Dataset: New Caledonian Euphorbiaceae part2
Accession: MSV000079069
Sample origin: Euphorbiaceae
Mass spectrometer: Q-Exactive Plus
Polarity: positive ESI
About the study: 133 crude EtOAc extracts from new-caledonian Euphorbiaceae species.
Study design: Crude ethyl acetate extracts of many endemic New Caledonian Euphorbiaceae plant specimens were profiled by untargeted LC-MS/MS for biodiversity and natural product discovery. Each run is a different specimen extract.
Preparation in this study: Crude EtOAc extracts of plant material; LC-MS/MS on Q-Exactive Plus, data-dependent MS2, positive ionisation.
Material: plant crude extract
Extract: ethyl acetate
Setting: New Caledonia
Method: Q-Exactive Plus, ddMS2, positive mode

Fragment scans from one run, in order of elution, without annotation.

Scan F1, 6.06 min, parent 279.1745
67.0549, 14
81.0704, 18
95.0860, 17
149.0233, 30
195.1169, 43
209.1327, 10
211.1118, 81
218.1090, 19
219.1167, 27
221.0968, 32
221.1320, 40
223.1117, 100
231.1167, 12
235.1124, 13
235.1481, 37
236.1192, 21
237.1273, 52
237.1631, 19
246.1405, 22
251.1427, 10
261.1637, 65
279.1744, 37

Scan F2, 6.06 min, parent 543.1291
466.0675, 6
467.0752, 14
468.0828, 8
469.0923, 7
471.0713, 6
479.0751, 11
480.0834, 30
481.0996, 8
482.1021, 13
483.0635, 13
485.0876, 25
495.0696, 36
496.0753, 12
497.0865, 35
498.0963, 37
499.1025, 15
510.0944, 16
511.1024, 7
513.0817, 100
514.0858, 17
528.1043, 14
543.1281, 14

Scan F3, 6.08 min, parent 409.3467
81.0704, 46
93.0703, 30
95.0859, 92
107.0858, 74
109.1014, 100
119.0857, 43
121.1013, 75
123.1170, 37
133.1012, 50
135.1168, 52
147.1167, 38
149.1323, 45
151.1481, 42
161.1324, 43
163.1480, 32
175.1481, 45
177.1637, 47
187.1481, 42
189.1637, 43
193.1587, 51
201.1635, 34
203.1794, 38

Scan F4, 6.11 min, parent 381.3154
81.0704, 54
93.0703, 41
95.0860, 69
105.0703, 22
107.0859, 54
109.1015, 56
119.0857, 36
121.1014, 75
123.1170, 32
133.1012, 56
135.1169, 100
147.1168, 60
149.1325, 48
157.1014, 25
159.1169, 41
161.1325, 68
163.1482, 25
173.1325, 38
175.1481, 47
187.1481, 25
189.1638, 31
381.3144, 24

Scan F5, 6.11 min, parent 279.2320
55.0550, 14
57.0706, 15
67.0549, 59
69.0705, 18
71.0862, 22
81.0704, 100
83.0861, 13
93.0704, 15
95.0860, 94
107.0859, 15
109.1015, 43
121.1016, 15
123.1170, 17
149.0234, 53
195.1170, 17
211.1117, 31
221.0970, 13
221.1323, 17
223.1117, 40
235.1477, 14
237.1274, 18
261.1637, 21

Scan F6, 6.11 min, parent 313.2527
81.0705, 47
95.0860, 45
107.0859, 33
109.1015, 46
119.0857, 22
121.1014, 39
123.0807, 31
123.1171, 100
133.1013, 30
135.1170, 24
147.1167, 19
161.1324, 28
173.1327, 31
175.1484, 25
187.1481, 20
189.1277, 25
191.1431, 25
203.1431, 36
225.1635, 21
227.1794, 38
295.2421, 66
313.2528, 63

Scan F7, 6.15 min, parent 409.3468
81.0704, 60
93.0703, 31
95.0860, 100
107.0858, 62
109.1015, 93
119.0857, 51
121.1014, 82
123.1170, 56
133.1012, 55
135.1169, 67
147.1168, 55
149.1325, 44
159.1167, 32
161.1325, 48
163.1482, 41
173.1326, 31
175.1483, 41
187.1484, 44
189.1277, 36
189.1639, 43
201.1633, 29
203.1794, 29

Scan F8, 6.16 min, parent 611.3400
64.0190, 14
115.9644, 34
133.9747, 6
223.0260, 2
225.0421, 5
229.0375, 3
241.0361, 5
243.0525, 14
435.1829, 12
451.2134, 37
452.2167, 6
453.2312, 12
469.2248, 100
470.2282, 11
471.2408, 12
479.2193, 16
481.2356, 2
525.2480, 3
527.2686, 10
529.2829, 38
530.2887, 7
587.3174, 6

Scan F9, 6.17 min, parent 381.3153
81.0704, 78
93.0703, 41
95.0859, 98
107.0858, 100
109.1014, 74
119.0858, 64
121.1013, 88
133.1012, 71
135.1169, 76
147.1168, 62
149.1327, 58
159.1169, 63
161.1325, 85
163.1481, 75
173.1325, 46
175.1481, 78
187.1483, 50
189.1636, 50
201.1637, 73
213.1639, 49
227.1794, 67
381.3152, 41

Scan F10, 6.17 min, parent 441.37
69.0706, 31
81.0704, 74
93.0703, 39
95.0859, 100
105.0700, 31
107.0858, 78
109.1014, 86
119.0857, 59
121.1013, 80
123.1170, 63
133.1012, 67
135.1168, 70
145.1011, 37
147.1168, 72
149.1329, 44
159.1171, 42
161.1325, 68
173.1328, 35
175.1482, 62
189.1638, 35
201.1640, 43
203.1799, 30

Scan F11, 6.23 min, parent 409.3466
81.0704, 59
93.0703, 29
95.0859, 91
107.0858, 60
109.1014, 100
119.0856, 49
121.1013, 83
123.1169, 54
133.1012, 50
135.1168, 60
145.1012, 34
147.1169, 51
149.1325, 41
159.1167, 37
161.1326, 41
163.1482, 32
173.1326, 32
175.1481, 40
177.1638, 33
187.1480, 42
189.1636, 51
203.1796, 37

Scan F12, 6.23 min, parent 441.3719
81.0704, 55
93.0703, 23
95.0859, 74
107.0859, 41
109.1015, 58
119.0857, 33
121.1014, 64
123.1170, 100
133.1013, 39
135.1169, 51
137.1327, 34
145.1012, 23
147.1169, 38
149.1325, 33
161.1324, 28
173.1327, 29
175.1480, 24
187.1481, 31
201.1638, 29
227.1795, 38
229.1954, 23
257.2262, 23

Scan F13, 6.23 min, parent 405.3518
81.0704, 60
95.0859, 96
107.0858, 54
109.1014, 71
119.0857, 45
121.1014, 65
123.1170, 53
133.1012, 50
135.1168, 55
137.1326, 37
145.1012, 36
147.1169, 44
149.1325, 36
159.1168, 46
161.1324, 45
173.1326, 41
175.1481, 49
187.1481, 50
201.1638, 59
203.1795, 34
215.1796, 37
405.3517, 100

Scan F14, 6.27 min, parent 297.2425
55.0549, 7
57.0341, 7
57.0707, 25
67.0549, 20
69.0704, 14
71.0135, 7
71.0861, 22
81.0704, 32
83.0860, 12
93.0702, 10
95.0859, 38
97.1018, 8
107.0859, 8
109.1015, 19
121.1015, 14
123.1171, 6
135.1170, 11
141.1273, 8
169.1587, 18
183.1380, 100
184.1415, 6
251.2372, 6

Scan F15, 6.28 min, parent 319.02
57.0706, 1
70.9993, 1
113.9640, 2
118.0416, 4
135.0439, 2
153.9927, 1
182.9951, 8
192.9791, 11
208.9773, 1
210.9898, 100
211.9933, 5
224.9692, 6
229.0006, 5
234.0057, 10
294.7783, 1

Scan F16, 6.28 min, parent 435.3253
69.0341, 48
81.0704, 53
93.0703, 46
95.0859, 71
105.0701, 71
107.0858, 75
109.1014, 58
119.0857, 82
121.1014, 73
133.1012, 82
137.0961, 100
145.1012, 84
147.1168, 59
149.0961, 61
157.1011, 47
159.1168, 84
161.1324, 50
171.1167, 54
173.1323, 77
185.1324, 61
187.1481, 55
199.1480, 63

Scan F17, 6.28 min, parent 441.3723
81.0704, 50
95.0859, 72
107.0858, 46
109.1015, 47
119.0858, 30
121.1014, 50
123.1170, 100
133.1013, 41
135.1170, 55
137.1325, 31
145.1010, 28
147.1168, 45
149.1324, 35
159.1169, 29
161.1325, 28
173.1321, 25
175.1483, 23
187.1480, 34
201.1641, 27
227.1794, 53
229.1948, 25
257.2265, 25

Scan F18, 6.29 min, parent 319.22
118.0415, 5
135.0440, 3
153.9921, 3
155.0000, 2
180.9791, 1
182.9950, 9
192.9790, 11
210.9899, 100
211.9931, 7
224.9692, 4
228.9999, 6
234.0055, 12
319.2242, 3

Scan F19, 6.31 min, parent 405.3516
81.0704, 66
95.0860, 100
107.0858, 64
109.1015, 77
119.0857, 47
121.1014, 67
123.1170, 52
133.1012, 54
135.1169, 62
137.1325, 43
145.1013, 41
147.1168, 45
159.1168, 45
161.1324, 50
173.1325, 44
175.1482, 48
187.1481, 55
189.1640, 38
201.1638, 54
215.1795, 42
267.2104, 36
405.3517, 76

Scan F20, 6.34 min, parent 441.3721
81.0704, 50
95.0860, 64
107.0859, 30
109.1015, 40
119.0857, 21
121.1014, 39
123.1170, 100
133.1014, 23
135.1170, 38
137.1326, 42
145.1012, 25
147.1168, 29
149.1327, 27
159.1170, 19
161.1325, 24
173.1324, 23
175.1479, 20
187.1483, 28
201.1637, 21
227.1794, 29
229.1950, 24
257.2257, 20

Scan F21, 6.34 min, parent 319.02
118.0413, 4
135.0441, 3
153.9926, 2
155.0000, 2
180.9793, 2
182.9951, 6
192.9792, 11
208.9748, 2
210.9900, 100
211.9934, 5
220.9850, 1
224.9695, 4
229.0010, 6
234.0059, 11

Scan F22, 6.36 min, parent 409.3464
81.0704, 53
85.0652, 55
95.0859, 100
107.0858, 65
109.1014, 71
119.0856, 42
121.1013, 80
123.1169, 45
133.1011, 51
135.1168, 69
145.1010, 48
147.1167, 54
149.1323, 45
159.1167, 38
161.1323, 57
163.1480, 44
175.1481, 38
187.1480, 57
189.1636, 38
201.1637, 51
203.1793, 43
205.1949, 45

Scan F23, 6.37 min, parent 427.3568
81.0704, 48
85.0653, 61
95.0859, 81
107.0858, 50
109.1014, 57
119.0857, 40
121.1013, 52
123.1169, 100
133.1012, 40
135.1168, 43
147.1167, 40
149.1325, 47
159.1167, 47
173.1325, 37
175.1480, 35
187.1480, 40
189.1638, 39
213.1637, 62
215.1793, 52
231.1742, 44
243.2108, 61
271.2057, 34

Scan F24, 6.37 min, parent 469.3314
81.0704, 42
95.0860, 100
107.0859, 67
109.1015, 69
119.0858, 57
121.1014, 80
123.1169, 55
133.1013, 78
135.1169, 74
147.1169, 80
149.1326, 37
161.1326, 91
173.1325, 37
175.1481, 35
179.1067, 59
189.1638, 36
191.1795, 40
192.1145, 49
193.1226, 37
203.1795, 48
205.1223, 48
451.3203, 35

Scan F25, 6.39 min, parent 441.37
64.0680, 31
69.0705, 25
81.0704, 63
93.0702, 27
95.0860, 100
105.0702, 27
107.0858, 52
109.1015, 71
119.0858, 36
121.1014, 59
123.1171, 87
133.1012, 46
135.1169, 50
137.1327, 46
145.1011, 25
147.1169, 42
149.1326, 40
161.1323, 39
173.1326, 35
175.1484, 28
187.1480, 33
227.1794, 38

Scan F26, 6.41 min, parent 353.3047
55.0550, 25
57.0706, 27
63.8852, 25
67.0549, 56
69.0705, 56
71.0498, 80
79.0547, 16
81.0704, 97
83.0861, 60
93.0703, 29
95.0860, 100
97.0652, 65
97.1016, 40
107.0858, 31
109.1015, 60
121.1014, 46
123.1170, 26
133.1012, 14
135.1169, 33
149.1327, 21
307.2992, 39
335.2963, 26

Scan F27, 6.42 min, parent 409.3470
81.0704, 46
85.0653, 64
95.0859, 100
107.0858, 54
109.1015, 65
119.0857, 42
121.1013, 77
123.1170, 44
133.1013, 48
135.1168, 61
137.1324, 37
145.1013, 47
147.1169, 57
149.1323, 44
161.1324, 41
163.1481, 38
175.1478, 37
187.1481, 56
189.1635, 39
201.1638, 53
203.1792, 41
205.1953, 43

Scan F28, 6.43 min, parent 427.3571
69.0705, 46
81.0704, 78
83.0861, 44
93.0703, 30
95.0860, 100
97.0288, 37
97.1017, 35
107.0860, 53
109.1015, 70
119.0858, 32
121.1013, 71
123.1170, 63
133.1012, 34
135.1169, 59
147.1169, 40
149.1326, 42
175.1480, 31
177.1636, 43
187.1479, 30
189.1639, 31
215.1792, 30
243.2105, 36

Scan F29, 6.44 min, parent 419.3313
81.0705, 37
95.0860, 64
105.0703, 28
107.0859, 51
109.1015, 51
119.0858, 49
121.1014, 47
133.1013, 52
135.1170, 31
145.1013, 46
147.1169, 39
157.1013, 30
159.1170, 50
161.1325, 39
171.1169, 38
173.1326, 46
185.1327, 39
187.1482, 42
199.1483, 56
201.1639, 46
213.1639, 39
419.3302, 100

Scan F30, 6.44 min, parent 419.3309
81.0704, 56
95.0859, 100
105.0701, 42
107.0858, 67
109.1014, 77
119.0857, 65
121.1013, 61
133.1012, 72
135.1168, 43
145.1012, 58
147.1167, 53
157.1011, 41
159.1167, 67
161.1324, 49
171.1167, 42
173.1325, 54
185.1325, 47
187.1480, 50
199.1479, 61
201.1637, 56
213.1637, 39
419.3304, 69

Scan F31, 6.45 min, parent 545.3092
65.0773, 2
89.0600, 6
92.8739, 3
101.9859, 3
120.0285, 3
121.0657, 3
135.9759, 3
231.8865, 2
239.9014, 2
271.7294, 3
406.3724, 3
448.8697, 3
545.3098, 100

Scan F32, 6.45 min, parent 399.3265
57.0707, 13
67.0549, 9
69.0706, 14
81.0705, 64
83.0862, 11
95.0861, 100
107.0859, 12
109.1016, 47
121.1015, 18
123.1171, 41
135.1171, 17
137.1327, 100
147.1170, 15
149.1327, 13
159.1170, 12
161.1326, 11
173.1327, 19
175.1484, 18
201.1640, 11
203.1798, 14
215.1796, 9
296.2943, 8

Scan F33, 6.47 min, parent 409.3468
81.0704, 51
85.0652, 37
95.0859, 100
107.0858, 60
109.1014, 64
119.0857, 35
121.1014, 68
123.1170, 44
133.1011, 37
135.1168, 56
137.1324, 32
145.1012, 41
147.1168, 47
149.1324, 42
159.1167, 35
161.1322, 48
163.1481, 32
175.1481, 31
187.1482, 42
189.1635, 40
201.1636, 42
203.1794, 37

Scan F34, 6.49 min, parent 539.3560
69.0706, 2
71.0860, 2
89.0603, 3
93.0703, 2
95.0859, 4
101.0388, 2
109.1018, 2
111.0804, 2
114.0919, 2
135.1172, 2
138.8558, 2
229.0919, 2
248.8992, 2
369.3442, 2
404.9695, 2
433.3945, 2
467.2656, 2
539.3563, 100

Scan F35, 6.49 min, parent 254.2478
55.0550, 27
57.0706, 51
69.0705, 84
71.0861, 35
81.0704, 38
83.0860, 100
86.0606, 17
93.0704, 16
95.0860, 33
97.0652, 24
97.1016, 77
100.0761, 29
107.0858, 18
109.1015, 21
111.0807, 22
111.1171, 24
114.0916, 29
121.1013, 27
135.1169, 33
149.1325, 23
219.2106, 20
254.2477, 17

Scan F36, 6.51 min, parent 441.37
64.0345, 31
81.0704, 65
93.0704, 28
95.0860, 91
105.0702, 30
107.0859, 56
109.1016, 71
119.0858, 40
121.1015, 54
123.1170, 100
133.1013, 49
135.1169, 75
145.1013, 42
147.1168, 43
149.1325, 46
159.1170, 32
161.1326, 37
173.1327, 37
175.1483, 26
187.1483, 44
201.1640, 28
227.1796, 55

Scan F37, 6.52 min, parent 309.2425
55.0550, 17
67.0549, 47
69.0705, 41
79.0547, 24
81.0704, 58
83.0860, 41
91.0548, 17
93.0703, 44
95.0860, 55
97.1016, 30
107.0860, 34
109.1015, 32
119.0858, 25
121.1014, 100
133.1014, 30
135.1169, 71
137.0962, 15
147.1166, 24
149.1323, 23
151.1119, 17
161.1325, 16
165.1273, 26

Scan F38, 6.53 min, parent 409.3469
81.0705, 46
85.0653, 54
95.0860, 100
107.0859, 60
109.1015, 67
119.0858, 43
121.1015, 70
123.1171, 44
133.1014, 44
135.1170, 62
145.1013, 40
147.1170, 51
149.1326, 53
159.1169, 37
161.1326, 56
163.1482, 39
175.1483, 40
187.1483, 54
189.1639, 35
191.1794, 32
201.1640, 43
203.1796, 41

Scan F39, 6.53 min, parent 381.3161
81.0705, 79
93.0704, 42
95.0860, 100
107.0859, 85
109.1016, 63
119.0859, 52
121.1015, 78
123.1172, 44
133.1013, 71
135.1171, 66
147.1170, 63
149.1326, 79
159.1169, 57
161.1326, 91
163.1483, 61
173.1325, 43
175.1483, 66
187.1483, 35
189.1638, 61
201.1643, 42
203.1798, 32
381.3158, 45

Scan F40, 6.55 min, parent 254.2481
55.0550, 28
57.0706, 58
69.0705, 87
71.0862, 33
81.0704, 40
83.0861, 100
93.0704, 20
95.0860, 38
97.0652, 24
97.1016, 69
100.0761, 26
107.0859, 23
109.1014, 23
111.0808, 24
111.1172, 24
114.0916, 22
121.1013, 27
123.1170, 16
135.1169, 35
149.1325, 24
219.2111, 18
254.2479, 18

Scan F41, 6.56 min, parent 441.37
81.0704, 69
95.0860, 100
107.0859, 60
109.1015, 87
119.0857, 43
121.1014, 74
123.1170, 96
133.1014, 48
135.1170, 60
137.1327, 33
147.1168, 52
149.1324, 46
159.1169, 38
161.1326, 46
173.1325, 30
175.1483, 38
187.1482, 61
189.1642, 50
201.1639, 33
217.1948, 36
227.1796, 41
257.2260, 36

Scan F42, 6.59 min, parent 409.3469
81.0704, 59
85.0653, 40
95.0859, 100
107.0858, 57
109.1014, 68
119.0856, 40
121.1013, 67
123.1170, 41
133.1012, 52
135.1169, 62
137.1325, 30
145.1011, 30
147.1167, 45
149.1324, 46
159.1169, 34
161.1325, 47
163.1481, 41
175.1481, 35
187.1482, 43
189.1638, 40
201.1638, 37
203.1794, 39

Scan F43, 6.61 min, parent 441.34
69.0705, 34
81.0704, 49
95.0859, 100
107.0858, 71
109.1014, 90
119.0856, 41
121.1013, 97
123.1169, 79
133.1011, 51
135.1168, 57
137.1327, 32
147.1168, 55
149.1325, 43
161.1326, 55
163.1480, 31
173.1324, 31
175.1479, 43
177.1637, 28
187.1479, 39
189.1637, 44
201.1635, 28
215.1791, 28

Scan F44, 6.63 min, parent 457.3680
81.0705, 41
95.0861, 49
107.0860, 37
109.1016, 44
119.0860, 22
121.1015, 41
123.1171, 100
133.1015, 22
135.1171, 30
147.1169, 29
149.1327, 23
161.1329, 20
187.1483, 59
189.1640, 43
215.1796, 37
217.1953, 74
227.1797, 67
245.1902, 26
255.2110, 42
273.2216, 32
283.2057, 32
301.2164, 36

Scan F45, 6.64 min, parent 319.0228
57.0707, 1
67.0550, 2
69.0706, 1
81.0705, 5
89.0603, 2
95.0861, 5
109.1018, 3
118.0417, 4
121.1015, 2
123.1171, 2
135.0443, 2
153.9926, 2
155.0003, 4
180.9797, 2
182.9954, 7
187.1485, 1
192.9795, 11
210.9902, 100
211.9938, 6
224.9696, 5
229.0010, 6
234.0060, 12

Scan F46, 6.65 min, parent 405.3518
81.0705, 61
95.0860, 90
107.0859, 57
109.1016, 65
119.0858, 41
121.1015, 70
123.1171, 48
133.1013, 41
135.1171, 43
137.1326, 29
145.1011, 32
147.1169, 37
159.1168, 43
161.1327, 45
173.1328, 35
175.1483, 48
187.1482, 42
189.1641, 34
201.1640, 64
203.1795, 32
215.1796, 33
405.3524, 100

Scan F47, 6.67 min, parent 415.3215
64.0353, 43
81.0704, 54
93.0703, 28
95.0859, 100
107.0858, 49
109.1014, 70
119.0857, 49
121.1013, 66
123.1168, 33
133.1012, 50
135.1168, 75
147.1170, 36
149.1324, 52
159.1165, 44
161.1326, 42
163.1480, 35
173.1324, 53
177.1275, 40
187.1479, 29
191.1429, 72
195.1380, 28
205.1578, 34

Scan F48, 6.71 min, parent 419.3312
81.0704, 58
93.0703, 36
95.0859, 99
107.0858, 73
109.1014, 82
119.0857, 48
121.1013, 100
123.1170, 48
133.1012, 81
135.1169, 54
145.1011, 42
147.1169, 53
149.0962, 44
149.1325, 37
159.1168, 51
161.1325, 48
171.1167, 37
173.1325, 49
187.1479, 45
199.1480, 36
201.1637, 42
419.3307, 57

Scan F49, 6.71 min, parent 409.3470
69.0705, 30
81.0704, 60
93.0704, 33
95.0859, 100
107.0858, 68
109.1015, 64
119.0858, 35
121.1014, 64
123.1170, 43
133.1012, 38
135.1169, 49
147.1168, 35
149.1325, 56
159.1170, 29
161.1326, 42
163.1481, 45
175.1480, 35
177.1637, 28
187.1479, 36
189.1638, 43
201.1641, 24
203.1795, 30

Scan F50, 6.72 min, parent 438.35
81.0704, 50
95.0859, 100
105.0702, 29
107.0858, 67
109.1015, 82
119.0857, 56
121.1014, 81
123.1169, 55
133.1013, 55
135.1169, 53
137.0961, 33
145.1011, 38
147.1168, 58
149.1324, 37
159.1167, 41
161.1325, 56
173.1325, 32
175.1480, 54
187.1479, 30
189.1638, 50
201.1638, 47
203.1795, 48

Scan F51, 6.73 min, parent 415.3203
69.0705, 85
81.0703, 80
83.0859, 33
89.0600, 34
93.0704, 58
95.0859, 100
105.0699, 34
107.0859, 67
109.1014, 88
119.0859, 56
121.1012, 99
123.1169, 32
133.1012, 60
135.1169, 96
147.1170, 55
149.1325, 67
159.1167, 49
161.1326, 45
173.1324, 56
177.1276, 34
187.1481, 33
191.1426, 68

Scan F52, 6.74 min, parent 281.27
55.0549, 33
57.0706, 30
67.0548, 50
69.0705, 75
71.0861, 17
81.0704, 90
83.0860, 72
93.0703, 20
95.0859, 100
97.1015, 50
100.0760, 19
107.0858, 24
109.1015, 67
114.0916, 20
119.0857, 19
121.1013, 25
123.1170, 31
133.1012, 25
135.1169, 21
147.1168, 23
245.2261, 27
263.2365, 22

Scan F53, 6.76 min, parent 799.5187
57.0702, 2
81.0705, 3
83.0856, 2
95.0860, 3
97.1012, 2
109.1014, 3
111.0799, 2
121.1009, 2
123.1165, 2
135.1162, 3
139.1114, 2
149.1322, 2
205.1954, 4
223.2056, 4
287.2214, 6
325.2375, 2
343.2476, 2
383.2406, 100
384.2439, 10
439.2668, 49
440.2699, 6
799.5178, 23

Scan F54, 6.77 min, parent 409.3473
81.0705, 53
85.0654, 50
95.0861, 100
107.0860, 54
109.1016, 72
119.0860, 38
121.1015, 73
123.1172, 41
133.1013, 49
135.1170, 55
137.1326, 32
145.1013, 39
147.1170, 48
149.1328, 41
159.1170, 35
161.1327, 53
175.1485, 34
187.1482, 45
189.1641, 31
201.1642, 43
203.1795, 40
205.1955, 33

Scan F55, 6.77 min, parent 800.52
69.0700, 2
81.0705, 5
83.0860, 3
95.0862, 4
97.1011, 2
107.0852, 2
109.1013, 4
121.1016, 3
123.1170, 3
134.0959, 2
135.1170, 4
149.1320, 2
205.1953, 5
215.1790, 2
223.2047, 3
287.2222, 4
383.2407, 100
384.2440, 31
385.2456, 2
439.2669, 48
440.2706, 18
800.5219, 29

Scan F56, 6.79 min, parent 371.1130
58.0661, 4
79.0549, 13
81.0705, 4
107.0496, 80
124.0523, 10
125.0604, 4
152.0471, 5
161.0597, 11
167.0705, 84
168.0739, 4
192.0782, 5
217.0498, 100
218.0526, 4
265.0854, 3
268.2635, 5
279.0659, 4
293.0818, 7
299.0919, 18
307.0586, 4
321.0759, 4
338.0781, 4
353.1031, 3

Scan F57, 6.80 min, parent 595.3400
81.0705, 3
95.0862, 3
116.9724, 2
121.1016, 2
255.0538, 2
303.0905, 4
309.1003, 3
465.2660, 2
480.2177, 23
481.2205, 3
494.2309, 5
495.2411, 38
496.2481, 23
497.2554, 5
511.2726, 84
512.2758, 11
513.2874, 7
529.2836, 100
530.2875, 16
531.2993, 49
532.3019, 7
571.3305, 4

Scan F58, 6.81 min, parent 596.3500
81.0705, 4
116.9724, 4
303.0894, 4
309.1001, 3
480.2180, 28
481.2186, 12
482.2128, 8
494.2349, 7
495.2414, 42
496.2468, 39
497.2461, 22
498.2484, 7
511.2731, 82
512.2760, 44
513.2695, 40
514.2886, 4
515.2768, 4
529.2838, 100
530.2874, 56
531.2908, 75
532.3026, 26
533.2966, 17

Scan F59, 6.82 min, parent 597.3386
89.0603, 5
95.0860, 2
452.2421, 2
480.2154, 2
481.2198, 12
482.2148, 23
483.2172, 5
495.2354, 7
496.2431, 26
497.2393, 43
498.2422, 22
511.2686, 5
512.2757, 37
513.2686, 94
514.2705, 18
515.2805, 10
529.2794, 5
530.2862, 49
531.2793, 100
532.2943, 32
533.2956, 46
534.2949, 7

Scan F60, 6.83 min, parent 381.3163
69.0705, 31
81.0704, 76
93.0704, 42
95.0859, 100
105.0702, 38
107.0859, 82
109.1015, 79
119.0858, 49
121.1015, 67
123.1171, 48
133.1013, 73
135.1169, 68
147.1169, 62
149.1323, 42
159.1170, 49
161.1327, 75
163.1482, 46
173.1327, 42
175.1483, 57
187.1483, 35
189.1637, 45
381.3156, 48
